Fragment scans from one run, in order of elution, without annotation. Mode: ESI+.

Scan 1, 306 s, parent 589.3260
85.065 30
98.065 29
107.083 46
163.076 38
171.122 27
193.123 27
204.145 29
241.142 31
255.163 33
305.205 28
387.223 29
397.213 27
401.212 30
429.249 44
431.262 35
571.342 29
587.351 100
589.334 95

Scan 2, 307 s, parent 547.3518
195.091 14
205.112 18
227.130 14
254.194 17
261.115 21
287.175 14
333.023 15
334.211 17
337.107 20
389.279 14
431.247 17
431.279 15
511.325 17
513.284 15
516.278 14
545.285 21
545.347 31
547.359 100

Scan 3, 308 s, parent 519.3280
135.081 16
137.095 8
145.100 9
150.096 10
176.004 10
249.146 9
274.198 8
296.195 8
307.188 9
310.216 9
363.220 9
443.273 10
462.279 9
463.302 9
499.340 9
517.309 59
517.360 13
519.324 100

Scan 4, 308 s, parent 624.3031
113.062 5
177.049 7
211.070 6
227.923 6
230.142 5
241.124 7
243.142 6
251.160 6
299.169 6
309.067 5
311.168 6
349.205 6
378.289 5
435.205 10
438.214 6
622.029 100
622.396 9
624.312 27

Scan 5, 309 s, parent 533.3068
153.092 15
167.070 20
191.073 31
195.130 15
219.061 17
227.129 15
241.131 15
277.181 16
295.130 53
307.145 17
311.186 15
319.186 17
387.121 14
518.317 16
530.353 17
531.296 47
531.363 37
533.309 100

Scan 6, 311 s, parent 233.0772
149.063 12
149.096 16
165.091 3
174.091 3
199.141 14
205.153 10
215.129 21
233.077 100

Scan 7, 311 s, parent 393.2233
91.060 22
93.073 15
111.086 15
119.084 19
123.042 26
135.113 19
181.128 14
209.129 16
233.085 24
235.096 18
235.130 21
276.183 14
335.216 16
357.266 16
371.126 24
391.202 15
391.250 21
393.222 100

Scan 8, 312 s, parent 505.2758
95.085 17
107.088 20
133.067 15
143.102 27
145.109 14
201.089 13
211.101 29
211.131 18
249.191 20
317.169 59
318.170 14
321.209 13
325.217 15
473.278 15
503.207 25
503.252 16
503.333 100
505.278 85

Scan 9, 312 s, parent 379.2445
99.081 17
147.080 15
157.102 14
166.119 15
170.140 22
195.119 14
235.123 13
262.214 14
265.086 15
267.165 15
269.140 16
311.196 19
321.156 17
361.206 15
361.320 14
363.182 16
377.223 18
379.245 100

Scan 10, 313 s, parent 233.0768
191.064 9
209.056 8
233.078 100

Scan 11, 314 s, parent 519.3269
104.065 9
135.079 15
163.085 13
177.050 10
198.094 9
211.090 13
227.160 16
293.208 9
318.180 10
327.121 9
345.235 10
351.180 11
371.190 11
403.244 21
404.241 10
481.312 10
517.315 38
519.327 100

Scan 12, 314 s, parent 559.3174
203.105 13
227.129 17
233.073 13
279.162 14
290.140 17
299.255 41
305.179 13
335.225 16
369.234 13
385.228 24
389.270 13
415.251 16
499.336 19
538.352 14
541.331 14
556.334 21
557.327 37
559.319 100

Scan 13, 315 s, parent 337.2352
117.078 8
125.091 6
127.072 9
153.089 7
165.058 10
175.108 5
179.140 6
193.122 7
198.104 7
209.068 7
209.124 7
213.110 6
226.969 6
233.227 5
261.187 7
277.202 9
335.217 100
337.232 87

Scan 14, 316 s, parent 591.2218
132.097 30
169.132 26
175.071 35
183.109 34
189.094 32
201.086 55
203.108 38
227.132 29
247.056 72
247.133 31
249.114 26
269.146 29
309.240 26
327.147 30
403.222 34
573.347 41
589.346 100
589.413 61

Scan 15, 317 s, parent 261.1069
95.072 9
209.157 7
221.112 11
233.106 8
245.137 6
261.107 100

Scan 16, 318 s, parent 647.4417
163.116 3
221.153 3
231.164 4
265.150 3
275.201 5
335.218 100
336.222 26
337.110 10
337.239 14
453.328 3
459.269 3
611.334 3
627.353 4
629.349 9
630.285 4
645.336 6
645.364 5
645.418 3

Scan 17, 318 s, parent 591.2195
96.088 21
137.061 63
145.062 24
151.079 25
161.061 28
174.074 20
189.091 46
191.109 29
203.108 57
204.104 19
205.050 25
247.056 100
325.155 36
327.160 68
335.220 22
377.237 20
449.212 19
589.314 54

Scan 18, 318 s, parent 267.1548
95.094 13
109.090 9
125.106 14
211.090 4
226.243 5
231.120 6
239.143 13
248.132 13
249.146 34
251.156 4
251.206 12
251.878 4
265.178 8
267.152 100

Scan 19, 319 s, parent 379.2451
121.071 6
125.098 3
149.139 4
170.105 3
174.141 4
193.122 5
205.110 5
210.098 4
251.018 4
294.221 4
321.236 4
337.213 4
339.217 4
359.183 5
361.277 5
377.160 5
377.224 5
379.246 100

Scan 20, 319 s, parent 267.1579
99.073 80
109.068 82
136.067 39
183.013 63
209.118 60
218.095 52
220.161 45
221.135 83
225.066 56
231.135 81
233.172 41
239.166 21
239.198 50
249.152 100
265.132 45
265.192 51

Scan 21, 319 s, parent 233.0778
105.029 7
123.082 12
173.049 6
173.113 8
189.179 12
215.127 2
233.078 100

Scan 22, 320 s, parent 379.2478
109.066 3
133.068 5
141.089 4
159.118 7
190.164 3
205.121 3
211.087 5
235.138 3
249.151 3
264.080 4
271.098 4
279.203 3
305.202 3
343.269 3
354.140 4
361.229 5
377.228 17
379.244 100

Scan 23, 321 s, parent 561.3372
91.051 13
106.077 15
125.099 17
207.098 13
219.095 23
229.130 13
233.109 13
249.145 13
335.223 17
346.209 13
366.232 13
461.242 14
505.313 15
541.330 13
541.389 15
543.334 17
559.322 37
561.336 100

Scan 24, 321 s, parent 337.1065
100.079 4
133.102 4
141.092 5
166.161 6
171.110 3
179.081 4
214.119 3
235.137 3
247.085 5
253.174 3
263.216 5
279.116 3
289.133 3
317.215 6
319.211 4
320.208 5
335.216 100
335.281 5

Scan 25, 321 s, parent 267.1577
121.095 4
133.092 10
181.115 10
191.187 6
193.086 6
213.135 7
245.054 10
249.148 9
250.111 5
250.137 7
251.204 12
265.151 5
267.159 100

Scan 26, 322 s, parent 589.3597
95.044 36
165.125 37
189.100 35
189.114 50
201.086 43
227.130 64
369.238 52
387.234 83
401.277 40
403.262 37
411.266 36
429.250 44
537.466 32
571.368 38
586.307 33
587.279 35
587.378 100
589.368 100

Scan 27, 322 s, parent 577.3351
163.146 45
193.128 42
229.121 35
229.154 43
245.072 36
277.174 43
293.126 32
305.235 32
317.178 62
328.110 35
349.233 32
363.220 42
393.223 31
447.204 31
560.357 36
561.339 30
575.306 40
575.339 100

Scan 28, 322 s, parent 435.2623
93.071 13
105.067 12
109.065 12
132.094 11
142.112 11
151.030 10
163.075 14
185.053 12
187.112 10
208.122 11
217.085 11
234.156 14
331.213 10
347.252 11
381.261 17
433.252 24
433.282 17
435.260 100

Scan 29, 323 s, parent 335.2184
97.067 49
105.026 90
107.090 53
123.110 76
155.094 70
175.126 61
183.103 51
189.084 76
217.072 57
221.096 48
235.180 55
253.133 82
277.209 62
289.187 47
297.154 59
301.222 79
319.203 47
333.163 100

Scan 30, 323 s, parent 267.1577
107.082 58
113.067 93
123.110 77
170.093 100
181.158 63
233.193 68
245.050 71
251.161 58
265.134 60

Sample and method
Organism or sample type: Homo sapiens
Acquired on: maXis
Preparation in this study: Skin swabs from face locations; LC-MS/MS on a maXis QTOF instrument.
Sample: time: day 1, 8 hours after first use; material: facial skin swab; treatment: Colgate facial cleanser
Title: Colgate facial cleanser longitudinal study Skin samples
